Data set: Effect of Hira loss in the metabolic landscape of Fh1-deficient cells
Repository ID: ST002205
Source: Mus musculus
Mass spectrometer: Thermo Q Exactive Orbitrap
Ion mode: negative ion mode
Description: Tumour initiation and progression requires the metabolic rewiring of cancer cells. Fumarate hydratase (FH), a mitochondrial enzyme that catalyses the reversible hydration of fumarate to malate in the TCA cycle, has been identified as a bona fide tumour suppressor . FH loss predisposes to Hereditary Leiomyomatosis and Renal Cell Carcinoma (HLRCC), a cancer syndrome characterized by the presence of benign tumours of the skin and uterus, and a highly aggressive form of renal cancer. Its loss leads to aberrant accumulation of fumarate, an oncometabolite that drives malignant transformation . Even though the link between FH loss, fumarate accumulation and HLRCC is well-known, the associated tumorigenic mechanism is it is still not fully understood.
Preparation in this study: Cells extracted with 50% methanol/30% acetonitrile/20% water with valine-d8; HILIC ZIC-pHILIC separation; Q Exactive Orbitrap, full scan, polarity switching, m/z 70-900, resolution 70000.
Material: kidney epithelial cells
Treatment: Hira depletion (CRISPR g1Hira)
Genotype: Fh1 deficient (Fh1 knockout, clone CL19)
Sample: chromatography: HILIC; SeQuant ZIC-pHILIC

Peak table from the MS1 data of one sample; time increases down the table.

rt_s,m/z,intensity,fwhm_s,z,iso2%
655,196.073,1.5e5,12,-,-
655,187.025,1.4e5,21,-,-
655,122.033,1.2e5,83,-,-
655,229.060,1.0e5,16,-,-
655,98.974,9.3e4,17,-,-
655,118.952,7.6e4,14,-,-
656,174.041,9.6e5,9,-,-
656,228.065,8.5e5,21,1,-
656,280.036,8.4e5,17,1,-
656,343.092,4.2e5,9,-,-
656,125.900,2.8e5,21,-,-
656,218.036,1.6e5,16,-,-
656,242.080,1.4e5,23,-,-
656,93.009,9.0e4,20,-,-
656,213.017,8.7e4,14,-,-
656,672.209,8.6e4,15,-,-
656,322.037,8.0e4,19,-,-
656,117.056,7.9e4,23,-,-
657,365.126,2.4e5,16,-,-
657,155.108,1.1e5,17,-,-
658,427.126,4.0e5,15,1,-
658,200.070,2.7e5,25,-,-
658,95.962,1.8e5,14,-,-
658,103.004,9.7e4,30,-,-
658,426.163,8.6e4,9,-,-
658,226.068,8.2e4,13,-,-
658,644.180,7.8e4,9,-,-
659,382.551,3.5e5,12,2,-
659,138.980,1.7e5,19,-,-
659,731.257,8.9e4,10,-,-
661,548.193,2.9e5,14,1,-
661,296.039,2.8e5,9,-,-
661,283.106,2.2e5,17,-,-
661,246.064,1.9e5,22,-,-
661,766.109,1.6e5,9,-,-
661,181.015,1.2e5,10,-,-
661,449.108,1.1e5,13,-,-
661,423.031,1.0e5,14,-,-
662,349.121,3.6e5,21,1,-
662,166.028,7.8e4,15,-,-
663,112.041,5.8e5,5,-,-
663,173.009,4.4e5,10,-,-
663,576.214,1.2e5,16,-,-
664,111.009,2.3e5,65,-,-
664,180.952,1.1e5,19,-,-
665,254.104,1.5e5,6,-,-
665,191.056,1.3e5,47,-,-
665,218.013,9.2e4,7,-,-
665,99.056,9.0e4,10,-,-
666,298.115,1.6e5,12,-,-
666,214.072,1.4e5,80,-,-
666,127.040,1.1e5,79,-,-
666,188.057,9.5e4,23,-,-
666,126.905,8.4e4,6,-,-
668,164.036,2.3e5,42,-,-
668,545.189,1.9e5,13,-,-
668,370.082,1.4e5,7,-,-
668,418.173,1.4e5,7,-,-
668,199.002,1.4e5,8,-,-
668,162.041,1.2e5,16,-,-
668,174.077,1.2e5,22,-,-
668,189.077,1.1e5,43,-,-
668,728.256,1.0e5,5,-,-
668,146.028,1.0e5,13,-,-
669,190.018,9.7e5,13,-,-
669,87.009,8.9e5,14,-,-
669,242.052,5.8e5,17,-,-
669,329.125,4.5e5,39,-,-
669,85.029,3.9e5,79,-,-
669,284.099,3.6e5,17,-,-
669,280.104,3.6e5,9,1,-
669,80.917,3.1e5,9,-,-
669,725.254,2.6e5,10,1,-
669,417.189,2.5e5,15,-,-
669,143.072,2.2e5,125,-,-
669,244.120,1.8e5,23,-,-
669,147.049,1.8e5,22,-,-
669,460.168,1.6e5,7,-,-
669,226.109,1.2e5,30,-,-
669,238.128,1.2e5,50,-,-
669,386.183,1.2e5,20,-,-
669,224.093,1.1e5,38,-,-
669,245.104,9.6e4,36,-,-
669,305.065,9.6e4,8,-,-
669,331.073,9.5e4,17,-,-
669,334.127,8.8e4,13,-,-
669,186.077,8.1e4,7,-,-
670,128.036,8.6e5,27,-,-
670,179.047,4.1e5,9,-,-
670,154.028,3.5e5,10,-,-
670,243.028,3.2e5,9,-,-
670,288.084,2.4e5,10,-,-
670,369.122,2.3e5,14,-,-
670,291.050,1.7e5,10,-,-
670,214.049,1.4e5,7,-,-
670,131.046,1.1e5,20,-,-
670,308.099,8.8e4,8,-,-
670,235.014,8.3e4,7,-,-
671,269.090,7.4e5,9,1,11
671,205.053,4.7e5,10,-,-
671,325.126,3.8e5,16,-,-
671,125.025,3.7e5,9,-,-
671,167.997,3.6e5,9,-,-
671,321.088,3.1e5,27,-,-
671,124.008,2.9e5,14,-,-
671,177.041,2.5e5,12,-,-
671,333.060,2.2e5,9,-,-
671,471.080,1.9e5,6,-,-
671,332.599,1.8e5,7,-,-
671,127.052,1.8e5,30,-,-
671,231.088,1.5e5,16,-,-
671,457.138,1.5e5,6,-,-
671,242.104,1.5e5,10,-,-
671,110.985,1.4e5,8,-,-
671,311.114,1.3e5,17,-,-
671,564.168,1.1e5,13,-,-
671,334.092,1.1e5,7,-,-
671,299.015,1.0e5,16,-,-
671,211.002,1.0e5,9,-,-
671,396.167,9.5e4,10,-,-
671,306.218,9.3e4,14,-,-
671,309.085,9.3e4,16,-,-
671,261.984,8.9e4,15,-,-
672,360.012,9.7e5,12,-,-
672,174.947,8.9e5,12,-,-
672,349.163,7.4e5,16,1,-
672,304.062,6.8e5,15,-,-
672,362.123,6.3e5,9,-,-
672,401.077,5.0e5,7,-,-
672,546.174,4.6e5,7,-,-
672,201.038,4.2e5,9,-,-
672,328.059,4.2e5,15,-,-
672,363.099,4.2e5,13,-,-
672,278.982,4.1e5,13,-,-
672,554.160,4.0e5,8,-,-
672,141.020,3.8e5,14,-,-
672,221.013,3.4e5,9,-,-
672,274.105,3.4e5,8,-,-
672,91.778,3.4e5,9,-,-
672,239.078,2.8e5,10,-,-
672,310.130,2.7e5,21,-,-
672,185.057,2.7e5,9,-,-
672,419.087,2.0e5,5,-,-
672,239.023,1.8e5,8,-,-
672,263.039,1.8e5,10,-,-
672,573.211,1.7e5,12,-,-
672,317.001,1.5e5,10,-,-
672,363.075,1.4e5,7,-,-
672,188.093,1.3e5,16,-,-
672,315.109,1.3e5,6,-,-
672,487.101,1.3e5,7,-,-
672,463.094,1.2e5,6,-,-
672,744.231,1.1e5,6,-,-
672,219.049,1.1e5,8,-,-
672,91.529,9.7e4,7,-,-
672,307.167,9.4e4,33,-,-
672,128.072,9.0e4,14,-,-
673,555.156,8.8e5,8,1,-
673,445.084,8.0e5,10,1,-
673,265.149,5.3e5,13,-,-
673,225.062,4.3e5,8,-,-
673,166.015,4.1e5,10,-,-
673,125.900,2.8e5,10,-,-
673,390.145,2.3e5,7,-,-
673,444.088,2.3e5,8,-,-
673,296.114,1.7e5,23,-,-
673,325.185,1.4e5,10,-,-
673,204.056,1.2e5,6,-,-
673,330.128,1.0e5,30,-,-
673,273.158,9.8e4,5,-,-
674,258.983,8.4e5,17,-,-
674,346.057,7.1e5,13,-,-
674,212.963,6.9e5,8,-,-
674,193.036,6.7e5,14,-,-
674,134.047,6.2e5,21,-,-
674,122.025,3.6e5,20,-,-
674,478.091,3.6e5,8,-,-
674,300.050,3.5e5,12,-,-
674,352.998,3.5e5,9,-,-
674,253.051,3.4e5,8,-,-
674,159.030,3.0e5,58,-,-
674,549.058,1.9e5,8,-,-
674,102.064,1.7e5,157,-,-
674,311.169,1.3e5,13,-,-
674,356.993,1.3e5,7,-,-
674,511.126,1.1e5,14,-,-
674,239.112,1.0e5,18,-,-
674,230.974,9.8e4,7,-,-
674,110.976,9.2e4,10,-,-
674,148.044,8.9e4,23,-,-
674,437.989,8.4e4,10,-,-
676,260.981,9.4e5,16,-,-
676,80.917,3.8e5,14,-,-
676,326.125,2.4e5,22,-,-
676,354.995,2.4e5,9,-,-
676,170.102,1.2e5,13,-,-
676,291.084,1.1e5,7,-,-
676,117.056,1.0e5,6,-,-
676,375.016,1.0e5,5,-,-
676,194.119,9.5e4,18,-,-
677,326.962,3.4e5,9,-,-
677,74.025,2.3e5,43,-,-
677,438.986,2.3e5,12,-,-
677,88.988,1.8e5,25,-,-
677,135.030,1.4e5,6,-,-
677,202.072,1.0e5,31,-,-
677,194.083,8.3e4,20,-,-
677,301.130,8.1e4,22,-,-
677,419.012,7.8e4,6,-,-
678,183.975,5.5e5,9,-,-
678,78.919,3.4e5,23,-,-
678,117.015,3.0e5,5,-,-
678,171.041,1.9e5,6,-,-
678,134.865,1.7e5,13,-,-
678,132.868,1.6e5,24,-,-
678,155.002,1.3e5,21,-,-
678,117.013,1.0e5,7,-,-
678,185.093,9.6e4,25,-,-
678,270.099,9.3e4,16,-,-
679,99.009,8.8e5,6,-,-
679,271.105,6.1e5,12,-,-
679,120.013,2.4e5,10,-,-
679,215.093,1.6e5,32,-,-
679,208.935,1.2e5,12,-,-
679,95.025,7.8e4,25,-,-
680,103.999,8.6e5,233,-,-
680,199.098,1.2e5,13,-,-
681,323.029,6.2e5,13,1,-
681,94.993,1.3e5,26,-,-
681,210.078,9.2e4,20,-,-
681,205.072,8.0e4,18,-,-
681,172.062,8.0e4,21,-,-
683,133.014,4.3e5,38,-,-
683,91.040,3.6e5,236,-,-
683,558.066,2.9e5,12,-,-
683,154.037,1.4e5,9,-,-
683,235.954,1.3e5,7,-,-
683,163.025,1.1e5,9,-,-
684,129.092,9.7e5,46,-,-
684,103.004,3.2e5,15,-,-
684,100.986,2.6e5,117,-,-
684,335.080,1.1e5,8,-,-
684,328.156,8.5e4,24,-,-
685,172.025,4.3e5,20,-,-
685,251.004,2.6e5,8,-,-
685,198.955,1.6e5,29,-,-
685,103.040,1.5e5,14,-,-
685,99.056,8.4e4,35,-,-
685,176.818,8.0e4,31,-,-
685,250.008,7.7e4,6,-,-
686,342.957,4.3e5,7,-,-
686,409.016,1.9e5,6,-,-
686,328.981,1.7e5,8,-,-
686,178.816,1.5e5,30,-,-
686,349.055,1.4e5,7,-,-
686,408.108,8.4e4,8,-,-
687,228.958,7.9e5,8,-,-
687,80.965,3.7e5,78,-,-
687,317.029,3.0e5,6,-,-
687,420.934,2.6e5,7,-,-
687,402.924,2.5e5,7,-,-
687,219.172,2.1e5,15,-,-
687,325.945,1.7e5,7,-,-
687,313.045,1.5e5,7,-,-
687,407.123,1.3e5,5,-,-
687,172.001,1.1e5,31,-,-
687,326.943,1.1e5,7,-,-
687,247.968,1.1e5,8,-,-
687,493.028,9.5e4,5,-,-
687,384.913,9.2e4,7,-,-
687,219.165,9.1e4,16,-,-
688,268.917,3.7e5,9,-,-
688,341.005,2.6e5,7,-,-
688,125.900,2.2e5,17,-,-
688,380.946,1.9e5,7,-,-
688,360.017,1.6e5,6,-,-
688,74.991,1.5e5,125,-,-
688,354.060,1.3e5,7,-,-
688,789.142,1.3e5,12,-,-
688,248.958,1.2e5,5,-,-
688,416.967,1.1e5,6,-,-
688,371.039,1.1e5,6,-,-
688,461.161,1.0e5,28,-,-
688,357.000,8.5e4,5,-,-
689,309.006,5.2e5,8,1,-
689,266.968,1.4e5,7,-,-
689,96.960,1.3e5,12,-,-
689,380.027,1.3e5,7,-,-
689,201.017,9.8e4,9,-,-
691,194.997,1.5e5,9,-,-
691,393.095,1.5e5,9,-,-
691,288.007,1.1e5,10,-,-
691,817.112,1.0e5,7,-,-
691,419.012,7.6e4,22,-,-
692,192.018,6.3e5,9,-,-
692,151.521,3.0e5,8,-,-
692,628.058,2.9e5,14,1,-
692,684.053,2.6e5,8,-,-
692,120.981,1.7e5,8,-,-
692,421.065,1.5e5,7,-,-
692,517.114,1.1e5,8,-,-
692,710.050,1.0e5,9,-,-
692,632.073,9.4e4,8,-,-
692,126.905,8.1e4,31,-,-
693,315.013,7.6e5,9,1,-
693,152.036,2.2e5,344,-,-
693,232.011,2.1e5,10,-,-
693,421.118,1.1e5,9,-,-
693,839.093,9.3e4,5,-,-
694,303.537,8.6e4,8,-,-
695,125.900,2.4e5,15,-,-
695,344.977,1.5e5,9,-,-
695,172.993,1.4e5,42,-,-
695,90.971,9.7e4,29,-,-
695,273.039,8.9e4,6,-,-
695,224.791,7.9e4,12,-,-
696,613.142,5.5e5,8,1,-
696,252.925,1.3e5,6,-,-
696,222.792,1.1e5,26,-,-
698,245.068,1.0e5,19,-,-
699,200.987,9.2e5,9,1,-
699,260.089,6.0e5,8,1,-
699,233.078,4.5e5,8,-,-
699,132.030,1.4e5,10,-,-
699,206.047,9.8e4,10,-,-
700,201.041,1.5e5,13,-,-
700,268.740,1.3e5,28,-,-
700,329.125,1.2e5,12,-,-
700,154.037,9.5e4,8,-,-
700,175.062,8.7e4,8,-,-
701,172.958,9.9e5,10,-,-
701,254.883,4.5e5,9,-,-
701,116.929,4.4e5,9,-,-
701,195.906,2.4e5,10,-,-
701,173.958,1.2e5,9,-,-
701,411.038,1.2e5,7,-,-
701,88.988,1.2e5,12,-,-
701,235.954,1.2e5,5,-,-
701,215.093,1.0e5,15,-,-
701,166.023,9.4e4,14,-,-
701,196.903,8.5e4,6,-,-
701,192.912,8.2e4,10,-,-
702,199.970,9.9e5,8,-,-
702,83.266,4.9e5,8,-,-
702,252.885,4.3e5,10,-,-
702,306.990,4.0e5,8,-,-
702,78.958,3.4e5,8,-,-
702,80.917,3.1e5,6,-,-
702,355.042,2.9e5,6,-,-
702,272.884,2.2e5,9,-,-
702,343.068,2.1e5,32,-,-
702,384.967,1.9e5,8,-,-
702,312.973,1.7e5,12,-,-
702,270.969,1.6e5,7,-,-
702,78.956,1.6e5,7,-,-
702,154.948,1.6e5,10,-,-
702,536.097,1.3e5,8,-,-
702,232.925,1.1e5,9,-,-
702,222.765,9.6e4,13,-,-
702,201.965,8.6e4,6,-,-
703,129.092,8.8e5,9,-,-
703,219.063,4.3e5,6,-,-
703,198.992,1.6e5,32,-,-
703,152.987,1.4e5,27,-,-
703,182.997,1.1e5,27,-,-
703,93.001,1.0e5,28,-,-
703,110.976,8.3e4,22,-,-
703,137.987,7.7e4,32,-,-
705,96.960,8.2e5,6,-,-
705,252.925,2.6e5,10,-,-
705,105.936,2.2e5,87,-,-
705,328.938,7.7e4,8,-,-
706,136.992,7.4e5,44,-,-
706,194.937,6.3e5,3,-,-
706,266.968,6.3e5,6,-,-
706,236.984,2.4e5,5,-,-
706,266.741,1.4e5,32,-,-
706,347.040,8.7e4,8,-,-
706,234.969,8.4e4,9,-,-
707,125.900,1.4e5,6,-,-
707,329.005,1.1e5,7,-,-
708,524.000,4.3e5,13,-,-
708,236.174,3.6e5,528,-,-
708,80.965,3.2e5,12,-,-
708,231.028,2.5e5,12,-,-
708,482.962,1.1e5,13,-,-
708,171.848,8.8e4,6,-,-
709,176.927,5.2e5,10,-,-
709,475.991,3.1e5,14,-,-
709,96.944,3.0e5,18,-,-
709,96.963,2.0e5,9,-,-
709,325.875,1.6e5,16,-,-
709,207.103,1.6e5,101,-,-
709,237.903,1.4e5,13,-,-
709,156.937,1.4e5,6,-,-
710,404.054,7.5e5,17,-,-
710,314.881,7.2e5,18,-,-
710,394.847,6.1e5,15,-,-
710,175.947,4.4e5,13,-,-
710,255.913,3.9e5,13,-,-
